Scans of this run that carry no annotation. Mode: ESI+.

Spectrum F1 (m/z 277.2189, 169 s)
91.011	54
105.029	74
117.031	78
178.049	36
191.057	100
203.061	35
204.067	36
205.076	52
218.085	71
233.111	77

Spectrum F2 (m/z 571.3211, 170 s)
121.063	20
123.043	21
123.079	80
202.081	100
203.084	20
324.204	40
371.207	88
470.246	31
569.321	26
571.327	60

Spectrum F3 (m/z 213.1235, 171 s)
81.024	36
93.027	36
95.043	37
107.044	51
109.061	87
119.047	43
121.063	43
129.034	32
137.061	100
151.079	36

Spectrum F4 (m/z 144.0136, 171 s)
84.965	4
98.984	3
111.982	38
112.990	100
113.994	10
114.987	7
126.000	26
128.026	4
129.031	3
144.014	27

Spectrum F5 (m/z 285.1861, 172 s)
95.042	36
105.029	26
109.061	28
119.011	26
119.048	24
121.063	47
123.043	45
133.066	27
137.061	24
285.185	100

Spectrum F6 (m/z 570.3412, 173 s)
105.029	13
184.142	33
230.116	19
310.150	16
350.184	23
368.196	10
430.217	22
470.250	56
471.252	16
570.342	100

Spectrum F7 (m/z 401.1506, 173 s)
97.022	8
109.026	8
109.062	10
115.036	11
119.011	100
121.064	12
123.044	12
137.061	11
159.086	8
174.987	18

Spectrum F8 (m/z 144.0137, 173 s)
80.002	3
91.010	3
98.983	3
111.982	44
112.990	100
113.994	10
114.986	5
126.001	25
128.026	6
144.014	28

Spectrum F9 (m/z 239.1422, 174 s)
91.011	14
105.030	19
107.045	13
109.061	11
119.047	15
121.063	33
123.043	100
145.067	20
163.082	24
203.060	11

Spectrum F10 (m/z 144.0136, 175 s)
111.982	29
112.990	100
113.994	8
114.987	5
115.015	3
121.930	2
126.000	22
128.025	4
144.014	28

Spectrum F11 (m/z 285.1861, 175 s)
95.043	27
107.045	27
109.062	32
119.012	100
121.064	38
123.043	28
123.079	29
137.061	28
240.211	64
285.185	53

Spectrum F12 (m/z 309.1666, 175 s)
105.029	70
109.061	46
119.047	51
121.063	81
123.043	100
137.061	51
149.063	47
151.043	79
209.105	99
212.212	70

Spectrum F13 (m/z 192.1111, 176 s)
91.011	49
92.015	3
109.024	20
118.026	3
119.012	100
120.016	9
175.083	3
192.112	8

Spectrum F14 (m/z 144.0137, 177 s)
80.004	5
97.963	3
111.982	33
112.990	100
113.994	6
115.014	3
126.000	27
127.002	3
128.026	6
144.014	26

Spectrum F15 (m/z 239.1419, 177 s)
105.029	33
115.015	25
119.047	28
121.063	44
123.043	100
133.066	26
145.068	33
163.081	29
202.052	37
203.061	33

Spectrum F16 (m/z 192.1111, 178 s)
91.011	46
92.014	4
109.025	16
118.027	3
119.012	100
120.015	9
192.111	11

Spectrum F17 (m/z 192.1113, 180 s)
91.011	59
105.029	7
109.025	20
119.012	100
120.016	9
147.047	10
161.066	10
163.082	6
175.083	14
192.113	10

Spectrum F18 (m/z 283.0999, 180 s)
91.011	19
107.009	23
107.045	20
109.061	21
119.011	100
121.063	18
123.043	26
133.066	20
135.081	19
137.062	38

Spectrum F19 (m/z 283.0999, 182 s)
91.010	21
107.008	22
109.061	20
119.011	100
119.048	11
121.063	11
123.043	11
133.029	15
137.061	25
229.079	23

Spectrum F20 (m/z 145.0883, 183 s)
111.982	31
112.990	100
113.994	9
114.985	4
115.015	3
126.001	23
128.000	3
128.024	5
129.032	4
130.043	4

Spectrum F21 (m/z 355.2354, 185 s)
119.011	83
121.063	84
123.079	87
133.029	83
135.045	100
149.063	76
161.065	85
175.083	86
227.024	95
307.193	94

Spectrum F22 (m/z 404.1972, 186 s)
91.011	7
93.027	6
95.006	3
105.029	20
109.024	3
119.011	100
120.015	10
121.027	15
123.043	2
137.026	4

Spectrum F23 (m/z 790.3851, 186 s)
105.029	86
119.011	48
121.026	76
155.039	28
267.102	53
387.169	100
389.219	27
407.224	29
409.148	44
425.148	63

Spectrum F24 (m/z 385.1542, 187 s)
91.010	7
98.942	9
105.030	35
109.061	6
119.011	100
120.015	8
121.027	7
121.064	7
123.043	14
169.056	6

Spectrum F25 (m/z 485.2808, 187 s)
100.034	22
101.018	9
116.032	21
119.012	10
123.043	19
123.080	26
144.014	11
198.123	100
199.125	17
485.281	34

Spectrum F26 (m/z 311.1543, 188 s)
119.012	55
123.043	25
131.049	20
142.044	22
153.023	23
157.069	18
191.080	15
209.093	100
210.096	12
237.091	21

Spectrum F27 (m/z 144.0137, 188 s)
98.985	5
111.982	42
112.990	100
113.995	11
114.986	8
115.018	2
126.000	30
127.995	3
128.025	5
144.013	32

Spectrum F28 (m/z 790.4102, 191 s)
331.117	42
332.120	7
387.183	100
388.187	21
389.189	3
409.166	11

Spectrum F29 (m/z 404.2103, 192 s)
119.011	4
174.986	67
175.990	4
192.999	7
227.024	5
231.055	15
275.050	19
331.117	100
332.120	17
387.183	14

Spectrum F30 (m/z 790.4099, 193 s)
119.011	23
249.091	9
267.105	38
331.117	43
332.120	9
387.183	100
388.185	24
403.237	8
405.250	9
409.156	57

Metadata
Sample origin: Pseudo-nitzschia multistriata
Acquired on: impact HD
Material: culture supernatant (exometabolome)
Extract: methanol; C18 solid phase extraction
Dataset: Pseudo-nitzschia multistriata
